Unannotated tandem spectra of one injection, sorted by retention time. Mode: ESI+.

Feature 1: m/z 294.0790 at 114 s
82.032 8
86.056 6
86.063 6
88.032 4
88.048 6
102.057 11
104.077 8
114.056 10
124.032 4
129.955 4
132.066 100
133.071 4
136.058 4
139.024 8
150.070 4
151.035 4
151.051 5
160.058 8
160.065 11
161.058 4
175.051 7
186.056 6
189.075 4
199.033 4
207.074 4
207.826 4
207.933 4
212.086 5
218.098 7
222.120 9
259.109 10
276.124 5
277.122 4

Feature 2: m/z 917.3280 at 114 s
145.046 1
145.055 2
253.071 3
271.089 2
285.130 3
287.116 12
287.128 8
289.101 2
307.108 6
415.118 2
415.138 1
434.138 1
448.171 1
449.177 41
450.122 1
450.173 2
450.187 7
451.155 3
469.173 1
593.189 1
593.221 14
594.223 4
611.214 8
611.235 14
612.195 2
612.232 2
612.264 3
613.189 2
681.230 1
754.266 1
755.278 43
756.248 3
756.278 16
757.266 2
900.310 1
917.326 100

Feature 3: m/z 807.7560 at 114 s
131.041 6
159.062 11
170.080 5
170.087 6
188.092 9
207.113 4
247.085 6
253.081 5
255.087 5
335.078 4
350.147 7
368.149 14
388.102 5
415.124 4
519.184 3
524.073 5
537.817 4
564.653 4
573.680 3
578.200 3
618.179 6
627.217 4
655.230 4
663.166 4
701.129 6
709.720 4
740.265 4
763.201 3
769.253 10
778.737 5
798.755 100
799.253 45
799.295 6
799.756 15
800.258 12
807.753 27

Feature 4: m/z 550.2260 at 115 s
80.047 4
127.036 6
127.048 9
146.063 3
161.038 4
163.039 3
191.064 3
214.082 4
226.095 10
227.062 3
240.095 4
243.099 4
244.158 88
253.070 3
286.172 3
344.065 3
352.071 11
370.108 3
370.187 17
371.183 3
371.194 3
406.208 100
407.211 6
407.230 3
448.216 3
487.107 5
487.170 11
507.096 3
514.234 4
532.223 6
532.246 9
533.150 3
533.173 3
533.244 10
533.269 4
550.229 27

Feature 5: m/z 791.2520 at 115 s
145.047 2
145.053 2
155.076 1
159.065 1
173.091 25
180.088 1
217.074 1
231.102 1
253.071 3
253.085 1
269.118 1
271.075 1
289.095 2
305.075 1
307.104 1
318.202 1
335.147 3
486.140 1
491.135 1
504.078 1
515.341 1
568.547 2
570.253 1
610.218 1
630.198 1
635.179 1
635.206 1
638.206 6
638.729 1
673.157 1
710.719 1
734.962 1
774.275 2
776.670 1
785.278 1
791.259 100

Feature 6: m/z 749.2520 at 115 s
97.024 2
159.069 2
233.097 2
281.116 96
282.116 12
282.127 13
324.084 6
375.122 2
408.110 2
409.127 2
435.080 4
443.177 4
444.146 3
444.171 4
476.182 2
517.151 2
535.213 3
547.125 2
547.546 3
565.580 3
568.675 2
587.200 2
587.244 3
587.838 3
588.132 3
635.180 2
691.102 3
704.215 2
717.744 3
741.245 3
749.262 100

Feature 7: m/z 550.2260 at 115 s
85.031 4
118.087 4
145.046 11
162.087 10
174.043 5
188.060 4
226.143 5
227.106 10
236.039 4
238.069 5
239.109 4
244.157 97
245.161 8
260.113 7
271.999 5
289.045 5
332.106 4
352.189 4
370.185 24
371.196 7
388.184 7
388.199 5
406.207 100
406.225 20
407.219 4
408.201 6
408.218 4
464.311 4
505.072 5
514.219 9
519.122 4
524.097 7
532.244 31
533.127 5
533.161 5
533.192 4

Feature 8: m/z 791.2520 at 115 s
145.056 1
173.092 21
174.100 1
253.067 1
271.083 1
305.101 1
335.143 1
638.209 1
639.211 1
710.223 1
710.714 1
774.263 1
774.291 1
791.255 100

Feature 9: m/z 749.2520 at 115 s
201.083 2
281.114 79
345.064 2
443.149 3
443.171 16
563.437 2
734.270 3
749.261 100

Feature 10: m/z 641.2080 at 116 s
111.051 3
137.075 3
145.050 12
155.086 3
159.065 3
159.076 3
173.093 100
174.085 5
174.093 6
174.107 4
263.034 3
263.067 3
318.095 3
326.076 40
327.076 3
327.097 4
335.077 50
335.157 9
336.087 5
345.063 4
376.143 5
407.100 4
416.113 4
416.125 3
461.186 5
471.138 5
479.109 6
479.129 11
479.188 14
480.201 3
488.128 22
564.169 3
569.652 3
633.179 5
633.681 8
635.158 3

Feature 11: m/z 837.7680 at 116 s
97.030 2
145.056 3
188.096 4
200.088 2
230.102 32
248.103 4
248.121 6
410.164 8
519.208 3
541.654 2
747.763 3
748.233 3
820.284 4
828.763 79
829.268 100
829.315 3
829.763 36
830.268 14
830.304 2
837.768 37

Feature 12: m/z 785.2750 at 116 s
81.040 1
127.036 1
137.072 3
173.094 24
174.096 3
239.105 1
253.066 1
271.109 1
299.093 1
319.083 1
324.136 1
325.095 1
335.053 1
335.140 3
345.085 1
403.085 1
447.175 1
471.140 3
479.208 2
480.117 1
480.198 2
495.122 1
550.673 2
589.357 1
623.231 1
624.723 1
633.193 1
642.245 2
659.109 1
670.199 1
704.221 3
767.743 1
768.261 1
773.269 1
778.223 2
785.281 100

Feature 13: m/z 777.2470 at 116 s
108.976 1
145.047 2
163.051 1
167.085 1
181.070 1
256.065 1
276.141 1
306.122 1
307.112 1
376.257 1
416.138 1
425.160 1
451.178 1
463.065 1
471.131 2
472.183 1
500.967 1
523.141 1
537.176 1
544.179 1
554.207 1
556.174 1
569.658 1
585.078 1
603.161 1
616.258 2
624.191 1
632.176 1
704.712 1
738.754 1
755.195 1
759.243 1
761.203 1
768.242 1
768.760 1
777.255 100

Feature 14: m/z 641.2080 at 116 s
109.037 4
127.040 8
129.061 4
145.056 9
173.027 4
173.092 100
173.102 22
174.091 6
174.101 3
210.197 3
263.058 3
275.120 5
318.089 11
318.103 6
326.076 41
335.077 30
335.092 27
335.146 24
335.160 8
336.087 6
361.022 4
398.090 7
399.124 17
407.094 3
416.111 4
438.118 3
479.123 15
479.191 14
488.124 28
488.150 3
489.124 4
560.642 6
569.679 8
633.198 3
633.684 3
635.185 3

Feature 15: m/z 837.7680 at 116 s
145.049 4
188.093 2
200.092 4
212.102 4
230.103 18
231.102 3
248.107 7
248.119 6
410.159 3
410.176 6
415.121 2
447.149 2
475.106 3
739.252 4
798.738 4
798.767 2
799.255 3
828.153 5
828.770 100
829.269 95
829.768 51
830.262 8
837.768 48

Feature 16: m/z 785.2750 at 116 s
127.035 3
127.049 2
137.068 3
140.067 3
145.054 11
162.084 4
173.080 5
173.094 31
173.104 11
240.084 3
270.124 3
303.132 3
304.150 3
324.129 2
324.140 3
324.156 6
373.133 4
434.144 2
448.064 3
453.147 3
465.174 2
470.681 3
473.833 3
479.207 2
631.709 4
653.158 2
666.108 5
705.713 2
736.233 2
767.262 2
768.254 3
776.221 2
777.235 2
777.733 2
785.286 100

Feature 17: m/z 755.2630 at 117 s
127.038 2
287.123 100
288.123 5
288.134 4
431.168 9
449.176 57
450.179 9
593.218 49
594.224 10
611.227 9
612.237 3
755.270 34

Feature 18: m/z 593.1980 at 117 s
97.035 6
126.058 3
191.089 3
269.118 3
270.119 5
287.125 100
288.123 6
289.152 3
413.151 4
431.166 14
449.175 11
461.198 2
575.209 7
576.223 3

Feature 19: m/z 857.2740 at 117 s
287.122 1
611.530 1
635.172 1
704.227 1
732.441 1
742.820 1
777.289 1
813.202 1
835.280 1
840.265 1
848.247 1
850.253 1
857.277 100

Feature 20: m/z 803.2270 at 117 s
127.049 3
145.061 8
173.054 4
230.097 2
245.072 3
253.070 3
271.086 3
324.138 5
336.096 2
407.096 4
466.044 2
479.111 6
479.126 4
488.133 11
497.143 4
503.190 4
560.142 6
561.169 2
603.820 5
611.793 5
632.168 8
632.206 3
632.671 5
641.163 3
641.191 3
641.685 6
642.170 5
642.681 3
650.666 5
742.630 3
786.101 3
794.227 100
794.720 43
794.762 14
795.224 10
795.247 17

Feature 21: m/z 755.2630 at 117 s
287.124 100
288.128 8
431.165 13
432.168 3
449.176 62
450.180 11
593.218 48
594.224 9
611.220 7
611.239 5
612.230 2
755.272 34

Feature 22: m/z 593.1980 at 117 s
85.028 3
127.048 5
145.056 3
204.077 3
233.090 3
255.053 5
269.105 4
271.090 5
287.125 100
288.124 11
288.146 4
305.115 3
336.114 2
360.126 2
407.228 2
413.161 5
431.165 9
432.148 3
449.178 12
502.208 3
557.195 3
576.206 7

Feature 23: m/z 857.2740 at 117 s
305.143 1
416.083 1
635.174 1
840.274 1
857.276 100

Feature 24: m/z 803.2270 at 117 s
127.036 3
127.045 4
145.057 2
160.030 3
231.072 3
289.108 5
307.111 3
319.101 6
326.076 11
335.067 3
335.079 8
344.093 4
363.137 3
386.107 2
470.161 3
479.121 17
488.124 9
497.135 5
560.147 4
625.284 3
632.175 28
632.665 4
633.170 4
641.154 9
641.179 4
641.680 10
650.191 8
663.118 3
672.270 3
793.710 6
794.227 100
794.723 76
795.222 38
795.719 11
795.743 11
803.226 75

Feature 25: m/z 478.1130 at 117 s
81.038 2
140.982 3
159.001 3
163.039 5
171.082 3
171.130 4
173.092 8
199.048 6
201.004 3
214.060 3
225.097 3
226.049 10
226.073 11
229.034 3
244.056 15
244.065 41
245.068 3
251.102 11
252.080 3
254.058 7
259.048 3
263.063 9
266.082 5
277.050 3
287.123 3
287.140 8
292.074 2
304.072 3
316.085 2
316.095 2
325.093 100
326.079 6
326.096 7
345.052 2
347.107 4
397.118 3

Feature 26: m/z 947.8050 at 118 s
145.057 6
162.075 9
163.057 3
173.042 4
270.105 3
324.122 14
334.831 3
398.449 4
467.184 3
630.248 3
645.767 2
651.155 2
705.209 2
785.760 2
786.708 4
786.733 3
796.250 4
857.786 5
858.268 4
867.237 3
875.738 6
875.772 4
876.235 6
876.770 3
877.248 8
895.757 7
925.569 3
930.288 3
938.274 4
938.793 100
939.266 19
939.297 83
939.744 3
939.794 49
940.297 5
940.326 8

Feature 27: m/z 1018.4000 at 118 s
85.033 3
91.036 2
245.104 4
253.079 2
296.123 2
406.207 7
407.157 4
470.197 2
516.901 2
617.088 4
632.168 3
642.177 2
665.160 2
712.321 3
713.262 3
713.281 4
747.846 4
785.243 2
785.261 4
803.730 8
815.264 2
829.253 5
857.785 5
875.256 2
875.758 2
876.227 2
909.166 3
933.325 5
938.809 4
939.299 4
940.284 2
955.282 2
961.759 2
965.775 4
1016.870 3
1018.391 100

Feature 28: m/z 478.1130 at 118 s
61.037 6
85.027 6
99.039 6
99.046 13
109.029 8
127.041 10
136.995 6
143.077 8
154.092 6
173.094 21
182.025 6
199.047 13
201.064 5
204.114 5
208.036 7
217.111 6
226.014 6
226.059 11
229.055 18
244.065 100
251.103 15
251.111 7
251.991 7
253.060 6
265.067 11
267.022 8
279.053 9
285.020 11
305.021 6
316.080 8
325.086 91
325.100 88
326.089 32
367.085 5
397.084 8
469.121 11

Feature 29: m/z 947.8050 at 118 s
162.078 7
241.076 3
324.127 13
403.125 7
468.196 5
504.674 4
537.035 6
630.222 5
635.195 4
656.167 5
668.182 4
680.590 3
723.228 5
754.248 4
786.220 7
796.260 4
799.207 6
849.274 5
857.799 3
858.318 8
866.747 6
875.749 6
876.230 8
876.258 8
876.307 5
876.792 4
877.236 4
937.315 5
938.786 41
938.820 25
938.841 14
939.255 5
939.301 100
939.803 34
940.279 7
940.311 19

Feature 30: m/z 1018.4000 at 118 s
181.057 1
245.121 2
294.105 1
380.126 1
405.064 1
406.209 1
407.185 6
407.227 1
415.100 1
550.237 1
576.172 1
577.182 1
650.207 2
709.908 2
713.256 1
756.281 2
762.729 1
793.206 1
794.216 3
799.220 1
803.720 1
804.224 1
946.772 5
947.272 1
955.234 1
955.283 1
959.214 1
973.198 1
974.269 1
990.297 2
994.809 1
1001.274 1
1008.336 1
1009.349 1
1010.820 1
1018.397 100

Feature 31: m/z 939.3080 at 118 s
162.079 3
271.080 1
307.095 1
324.128 2
324.145 1
326.139 1
614.218 1
630.218 1
692.236 1
785.748 1
786.249 1
857.775 1
858.266 1
930.806 1
931.279 1
939.299 100

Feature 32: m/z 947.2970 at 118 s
127.041 2
144.067 4
162.076 2
162.084 3
252.110 2
324.140 5
325.131 2
345.067 3
408.480 6
433.140 3
451.147 2
578.204 4
589.206 2
631.258 4
632.716 3
641.173 2
641.995 2
651.180 2
741.275 9
785.185 2
794.224 2
795.296 3
807.233 2
871.555 2
875.745 4
875.802 7
876.261 8
876.711 2
903.264 2
937.292 3
938.808 41
939.301 35
939.797 18
941.225 2
941.243 4
947.288 100

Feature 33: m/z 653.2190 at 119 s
81.031 2
97.030 7
99.051 5
127.040 11
130.063 3
145.047 5
145.055 5
149.065 2
154.124 4
163.062 5
167.082 8
168.089 4
169.066 3
173.043 2
185.093 100
186.098 17
205.054 2
329.132 10
330.130 4
347.097 5
347.145 13
348.166 2
473.130 4
473.176 2
490.090 3
491.190 9
501.150 2
508.171 3
599.196 2
644.164 2
644.209 2

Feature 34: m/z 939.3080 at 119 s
123.048 1
127.041 1
145.045 1
146.085 1
162.081 2
163.068 1
210.074 1
240.096 1
307.116 2
308.100 1
324.122 4
324.138 1
325.129 1
468.194 1
576.182 1
614.202 1
623.686 1
630.230 1
632.047 1
633.231 1
643.701 1
644.192 1
709.222 1
785.741 1
785.767 1
786.242 4
800.492 1
857.254 1
858.810 1
859.289 1
868.243 1
868.270 1
930.792 3
930.823 2
931.290 1
939.302 100

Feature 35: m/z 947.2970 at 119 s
127.034 2
144.067 6
159.061 2
173.087 2
271.961 2
288.099 2
336.128 3
451.157 2
465.126 2
489.260 2
507.119 2
508.115 2
570.151 2
622.201 3
624.124 2
635.187 2
666.124 2
723.184 2
818.739 2
849.099 2
857.761 2
875.716 2
876.227 3
877.238 2
877.923 2
930.280 3
938.289 2
938.780 8
938.818 14
938.855 2
939.271 2
939.309 14
939.779 3
940.041 2
940.316 2
947.289 100

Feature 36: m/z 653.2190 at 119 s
96.044 2
97.033 3
97.039 2
127.042 4
145.045 3
145.053 10
149.080 2
164.061 3
167.086 4
168.084 2
169.062 6
185.092 100
186.090 4
186.098 3
307.109 3
329.127 2
329.140 3
336.089 3
347.136 7
347.160 5
389.163 2
411.132 3
425.173 3
491.187 4

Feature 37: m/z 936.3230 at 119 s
97.036 13
127.040 13
145.048 13
162.074 12
253.071 24
271.083 21
271.098 10
272.084 11
307.106 100
309.106 7
324.132 10
325.125 10
385.127 15
433.141 28
434.143 13
468.201 12
469.158 13
478.763 7
487.976 7
547.190 12
577.184 14
578.191 7
595.178 15
595.206 23
613.213 18
614.196 10
666.174 10
667.219 10
696.185 9
774.268 17
775.277 9
856.289 8
918.315 11
918.356 9
929.283 10
936.315 93

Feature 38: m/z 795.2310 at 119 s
129.059 5
145.054 26
173.052 6
253.071 6
273.085 7
318.095 8
326.078 11
471.131 13
472.138 7
552.167 7
552.655 11
553.659 5
624.170 18
624.195 9
624.680 18
625.169 7
625.188 18
625.210 7
633.165 17
633.198 6
634.182 6
634.343 6
635.226 8
641.668 7
642.181 12
642.683 6
653.190 6
705.200 7
705.697 9
706.215 17
781.274 5
786.216 11
786.243 20
786.734 44
787.237 54
795.224 100

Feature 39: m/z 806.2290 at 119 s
97.033 1
253.067 1
271.099 1
321.116 1
329.095 1
349.133 1
368.139 1
372.340 1
377.185 1
384.050 1
409.088 1
464.201 1
483.171 1
493.173 1
543.138 1
610.408 1
635.153 1
635.172 1
636.691 1
637.184 1
645.184 2
663.105 1
687.725 1
689.197 2
725.670 1
741.380 1
755.607 1
774.240 1
788.294 1
796.224 1
796.715 1
797.232 4
797.754 1
798.238 1
798.754 2
806.236 100

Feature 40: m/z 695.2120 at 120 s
127.039 10
160.074 3
165.068 4
210.079 4
221.083 6
227.064 9
227.078 6
227.103 5
243.094 7
251.105 9
269.107 8
288.110 6
300.814 5
309.111 4
323.044 3
329.074 6
329.094 4
354.125 3
389.130 12
438.143 5
533.166 6
533.682 5
548.625 3
551.263 3
552.135 3
649.203 5
674.808 3
678.216 3
678.241 3
686.224 100
686.699 5
686.723 30
687.226 10
687.727 3
689.209 5
695.214 36

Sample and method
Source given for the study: cover crops
Preparation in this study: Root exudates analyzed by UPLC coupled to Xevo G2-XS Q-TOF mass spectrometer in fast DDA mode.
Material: root exudate
Title: CoverCrop RootExudates LCMS/MS DDA
